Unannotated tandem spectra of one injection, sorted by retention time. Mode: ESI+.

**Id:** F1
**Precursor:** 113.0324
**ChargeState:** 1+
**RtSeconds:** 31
m/z       RA
55.9340   100
72.9370   31
51.9392   16
56.9369   14
59.9288   8
74.9356   5
69.9898   5
57.9340   5

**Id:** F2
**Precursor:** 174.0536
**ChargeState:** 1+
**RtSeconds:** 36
m/z       RA
51.0223   100
77.0366   35
75.0207   35
65.0360   23
50.0140   22
102.0442  16
78.0450   15
128.0443  11
63.0213   11
76.0285   10
127.0412  9
93.0573   9
91.0539   9
55.9316   8
52.0262   7
92.0315   7
60.9870   7
80.0489   6
62.0165   6
89.0356   5
78.0329   5
131.0558  4

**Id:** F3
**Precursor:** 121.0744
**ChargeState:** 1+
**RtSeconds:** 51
m/z       RA
51.0040   100
55.9143   81
49.9973   24
51.9225   15
53.9184   15
51.9979   14
53.0012   11
54.0148   9
69.9652   6
77.0185   5

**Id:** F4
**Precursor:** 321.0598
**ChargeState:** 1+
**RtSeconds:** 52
m/z       RA
150.0470  100
96.0302   91
51.9190   88
132.0395  80
69.9361   80
162.0438  78
66.9611   56
70.9896   55
80.0237   55
92.0238   54
94.9574   48
119.0214  48
158.8916  47
56.9434   43
108.0164  42
82.9359   41
60.9891   37
135.9413  37
73.9151   35
130.0323  24
133.0222  24
158.0350  23
152.0047  22
84.9380   22
98.9539   16
94.0288   14
68.9414   14
74.9984   13
96.9923   12
123.0402  8
103.0295  7
174.0506  7

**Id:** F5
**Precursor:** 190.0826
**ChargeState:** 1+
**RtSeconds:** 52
m/z       RA
77.0157   100
51.0040   51
52.0124   10
53.0178   10
65.0170   7
102.0209  7
103.0289  7
72.9142   7
101.0122  6
156.0452  6
130.0363  6
82.9143   6
89.0149   5
93.0355   5
78.0192   5

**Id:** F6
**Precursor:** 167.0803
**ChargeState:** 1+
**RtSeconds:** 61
m/z       RA
54.0226   100
89.0194   82
62.0006   71
75.0009   53
66.0211   53
53.0262   50
86.9901   44
80.0317   36
87.0051   35
64.0037   35
55.0339   34
63.0083   33
78.0170   33
107.0396  32
60.9986   28
88.0123   27
76.9999   27
65.0262   23
53.0009   16
52.0065   15
50.0088   10
121.0452  10
74.0019   8
77.0211   6

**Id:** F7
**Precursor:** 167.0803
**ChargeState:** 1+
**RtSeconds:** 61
m/z       RA
66.0192   100
53.0276   81
67.0269   67
63.0113   56
54.0218   51
81.0320   47
80.0319   43
52.0057   34
115.0230  30
98.9857   29
51.0108   27
78.0168   27
60.9937   24
108.0411  23
52.0200   21
90.0144   19
140.0234  16
77.0202   16
89.0200   14
79.0255   12
68.9606   12
119.0321  12
113.0112  10
82.0490   9
88.0097   9
79.9665   9
53.9284   8
87.0079   7
65.0319   5
115.0650  5

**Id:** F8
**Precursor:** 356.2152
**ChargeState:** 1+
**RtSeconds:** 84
m/z       RA
86.0760   100
84.0246   98
56.0357   89
80.0307   58
55.0035   35
53.0254   33
91.0311   28
103.0260  27
70.0480   27
72.0653   26
105.0143  25
156.0154  23
130.0320  23
55.0406   19
82.0439   18
71.0588   18
128.0152  18
172.0471  18
118.0133  17
195.0137  17
325.0740  16
77.0188   15
141.0319  15
57.0362   14
121.9910  14
81.0139   14
95.0600   14
89.0202   13
112.0295  13
73.0630   13
84.0625   13
104.0315  13
240.0293  12
116.0272  12
115.0245  12
171.0150  11

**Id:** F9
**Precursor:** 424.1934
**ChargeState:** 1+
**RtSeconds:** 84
m/z       RA
124.0044  100
80.0265   40
78.0126   38
55.0016   33
73.0076   19
125.0075  16
105.9954  10
81.0104   8
81.0323   6
251.8123  5
84.0221   5
153.0140  5
77.0157   4

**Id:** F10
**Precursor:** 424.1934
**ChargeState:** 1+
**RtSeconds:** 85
m/z       RA
124.0070  100
80.0282   31
78.0142   25
55.0036   19
73.0092   19
106.0013  10
79.0162   7
53.0234   7
167.0190  6
129.0344  5
94.0390   5
67.0342   5

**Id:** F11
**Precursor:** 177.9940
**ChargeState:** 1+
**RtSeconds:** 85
m/z       RA
56.9643   100
51.0115   33
53.0259   22
65.0200   15
53.9951   15
89.0148   12
64.0000   11
77.0023   11
76.9816   10
52.0117   9
56.9194   8
68.9606   8
50.0018   8
69.9322   7
100.0050  7
77.0184   7
52.0191   7
79.0333   7
55.0271   7
58.9592   7
68.9805   6
67.9505   6
52.0024   5
125.0024  5
63.0054   5

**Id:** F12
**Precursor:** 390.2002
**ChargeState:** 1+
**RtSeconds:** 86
m/z       RA
120.0481  100
103.0262  88
84.0215   49
56.0350   21
91.0286   20
121.0520  13
93.0446   10
86.0737   9
77.0164   9
104.0275  8
70.0485   7
51.0089   5
144.0386  5
96.0526   4
56.9475   4

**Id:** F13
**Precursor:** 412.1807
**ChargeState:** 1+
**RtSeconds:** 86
m/z       RA
86.0733   100
67.0367   93
130.0271  65
91.0295   60
72.0606   53
115.0246  41
147.0656  41
168.0164  40
83.0660   37
66.0142   35
169.0245  34
132.0418  32
138.0144  31
236.0280  30
93.9733   30
125.0375  30
136.0756  30
93.0441   28
258.0296  28
165.9885  28
117.0204  25
140.0089  25
150.0488  24
78.0148   23
150.9405  23
120.0461  22
113.0750  22
182.0300  22
129.0269  22
179.0027  21
111.9573  21
209.0141  21
119.9745  20
128.0236  20
205.0270  20
206.0292  20

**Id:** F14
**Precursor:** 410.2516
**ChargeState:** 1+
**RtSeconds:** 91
m/z       RA
124.0072  100
80.0279   40
78.0134   38
55.0400   35
67.0357   22
69.0538   9
79.0322   8
53.0229   7
57.0550   7
125.0071  7
81.0466   7
91.0300   6
51.0085   5
106.0003  5

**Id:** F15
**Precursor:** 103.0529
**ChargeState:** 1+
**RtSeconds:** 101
m/z       RA
50.0017   100
51.0089   48
60.9902   13
72.9871   7
73.9944   4

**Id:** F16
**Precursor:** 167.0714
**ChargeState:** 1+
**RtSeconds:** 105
m/z       RA
63.0228   100
113.0352  44
89.0381   41
88.0315   29
87.0208   24
65.0380   23
62.0151   23
51.0222   21
86.0144   19
75.0214   17
88.0184   17
139.0513  16
138.0391  14
98.0129   13
74.0119   11
64.0264   10
76.0300   9
114.0299  9
50.0143   7
141.0556  7
99.0213   7
101.0941  6
115.0519  6
114.0428  5
140.0502  5
128.0503  5
137.0365  5

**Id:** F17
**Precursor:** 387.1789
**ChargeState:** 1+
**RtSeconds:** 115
m/z       RA
105.0583  100
79.0455   52
77.0300   36
103.0438  16
106.0600  8
91.0439   5
51.0169   5

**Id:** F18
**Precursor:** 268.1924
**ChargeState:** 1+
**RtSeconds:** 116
m/z       RA
91.0423   100
118.0497  84
168.0586  77
167.0522  70
65.0308   50
80.0393   48
130.0497  41
77.0296   38
66.0368   30
117.0439  29
182.0682  27
92.0389   25
169.0627  25
209.0751  22
93.0463   20
154.0488  20
127.0378  18
106.0540  18
108.0501  18
51.0165   18
79.0440   18
166.0459  15
139.0372  15
128.0455  15
210.0793  15
114.0348  15
107.0484  14
140.0358  13
156.0651  13
180.0511  12
181.0553  11
53.0312   11
101.0231  11
115.0378  10
183.0649  8
116.0341  8

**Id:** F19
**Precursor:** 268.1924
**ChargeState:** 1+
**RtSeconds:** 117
m/z       RA
167.0516  100
77.0280   53
118.0493  49
168.0599  47
91.0423   44
80.0395   43
65.0283   38
107.0462  37
66.0386   33
128.0448  31
166.0450  31
129.0536  31
117.0409  29
116.0490  23
139.0349  18
182.0662  17
119.0511  16
133.0573  15
127.0363  14
51.0162   12
155.0595  12
130.0518  11
131.0577  11
67.0319   10
154.0407  10
78.0277   9
67.0410   8
141.0557  8
183.0758  8
170.0690  7
52.0239   7
140.0499  7
76.0178   6
169.0567  6
156.0673  6
63.0140   6

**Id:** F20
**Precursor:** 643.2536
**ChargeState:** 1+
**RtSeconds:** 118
m/z       RA
195.0385  100
59.0417   56
69.0263   50
213.0476  37
517.0258  27
106.0497  24
277.0079  24
281.0753  23
114.0409  22
172.7926  20
383.2017  17
339.0429  17
151.9161  17
207.0847  15
166.0461  15
109.0105  15
304.0628  12
528.2316  11
263.1223  11
135.0785  10
359.1440  9
55.0468   8
424.2063  8
229.1023  8
402.1724  7
366.0895  6

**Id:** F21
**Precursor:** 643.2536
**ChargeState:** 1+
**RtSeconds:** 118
m/z       RA
69.0266   100
126.0381  50
195.0457  50
213.0498  29
426.2406  27
352.0991  27
170.0156  26
366.0940  25
302.0918  25
93.0566   23
281.0678  22
380.1449  21
272.9847  20
221.0882  20
169.0510  19
52.9939   18
311.0688  17
101.0420  16
173.0247  14
58.0606   12
392.1170  11
97.0948   9
420.1718  6
59.0423   5

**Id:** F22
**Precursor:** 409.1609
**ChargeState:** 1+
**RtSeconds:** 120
m/z       RA
168.0380  100
124.0214  95
78.0207   43
106.0145  25
182.0715  20
125.0256  18
167.0359  18
219.0738  5

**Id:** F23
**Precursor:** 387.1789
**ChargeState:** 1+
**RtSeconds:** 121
m/z       RA
105.0580  100
77.0299   46
79.0455   41
103.0422  17
91.0449   6
106.0612  6
65.0303   5
78.0321   5

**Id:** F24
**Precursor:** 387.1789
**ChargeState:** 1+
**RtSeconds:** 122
m/z       RA
105.0583  100
77.0310   40
79.0455   32
103.0416  14
106.0599  9
91.0441   8
80.0486   6
78.0332   5
88.0126   5

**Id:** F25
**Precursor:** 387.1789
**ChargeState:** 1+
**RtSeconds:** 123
m/z       RA
105.0587  100
79.0460   43
77.0300   36
103.0435  16
106.0611  7

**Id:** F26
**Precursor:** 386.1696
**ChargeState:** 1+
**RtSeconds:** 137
m/z       RA
88.0204   100
224.0294  66
186.0342  28
245.0158  24
105.0682  19
225.0255  16
226.0210  14
218.0087  13
141.9763  12
238.0445  12
201.0440  12
136.0064  11
212.0380  10
285.0354  10
181.0757  9
149.0225  9
105.0442  8
192.0635  8
166.0644  7
244.0125  7
239.0588  7
226.0451  7
213.0455  7
90.0182   7
154.0628  6
198.0317  6
150.0204  6
256.1143  6
57.0670   6
211.0306  6
242.9959  5
179.0589  5
185.0331  5
207.0764  5
243.0992  5
216.9988  5

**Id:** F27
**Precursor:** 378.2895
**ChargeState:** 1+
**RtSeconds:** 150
m/z       RA
167.0721  100
184.0978  70
55.0534   47
168.0788  33
93.0566   30
107.0597  24
169.0813  21
195.0888  19
119.0592  18
183.0903  17
92.0485   10
185.1013  9
65.0377   8
108.0648  7
80.0474   7
110.0939  6
66.0460   6
90.0322   4

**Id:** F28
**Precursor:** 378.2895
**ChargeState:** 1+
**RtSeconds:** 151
m/z       RA
167.0714  100
184.0992  59
55.0542   48
168.0791  47
107.0598  33
93.0564   23
169.0875  13
195.0884  12
92.0474   11
183.0887  10
80.0482   9
185.1024  7
82.0627   6
210.0990  5
117.0449  5
108.0835  4
166.0660  4

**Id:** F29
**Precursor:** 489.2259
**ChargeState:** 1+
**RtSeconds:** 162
m/z       RA
105.0696  100
79.0535   12
77.0376   12
106.0723  11
91.0537   8
103.0532  6
119.0473  4

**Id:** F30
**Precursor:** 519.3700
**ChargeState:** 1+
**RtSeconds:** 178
m/z       RA
57.0696   100
250.0597  63
156.0201  22
174.0305  13
77.0380   9
91.0533   7
251.0626  5
147.1149  4
105.0680  4

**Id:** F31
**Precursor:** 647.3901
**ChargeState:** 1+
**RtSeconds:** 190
m/z       RA
57.0686   100
65.0346   43
105.0687  36
443.2040  36
353.1326  34
252.1512  33
69.0327   27
119.0835  27
83.0462   26
147.1118  26
94.0748   23
296.1125  22
235.0465  21
91.0517   20
71.0836   17
464.1879  17
221.1041  16
403.0250  16
234.1227  14
77.0339   13
169.0978  13
300.1331  11
159.0202  9
457.2101  8
575.2978  8
323.1475  6
58.0738   6

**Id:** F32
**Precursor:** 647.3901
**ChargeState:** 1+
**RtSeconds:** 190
m/z       RA
57.0698   100
61.0251   34
105.0648  33
521.2676  31
119.0868  31
159.0191  29
145.0922  28
58.0714   27
91.0550   26
301.1734  25
326.1392  24
229.0926  23
73.0252   21
137.1270  18
348.1820  18
147.1087  18
174.1256  16
429.2038  16
121.0592  15
160.0191  14
236.0418  13
141.0047  13
235.0389  13
465.2087  12
292.1303  9
503.1443  9
70.0727   9
355.2088  7
93.0712   5
65.0377   4
148.1284  4

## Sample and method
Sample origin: Antarctic bacteria
Mass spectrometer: Agilent QTOF
This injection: medium: IMA
Study: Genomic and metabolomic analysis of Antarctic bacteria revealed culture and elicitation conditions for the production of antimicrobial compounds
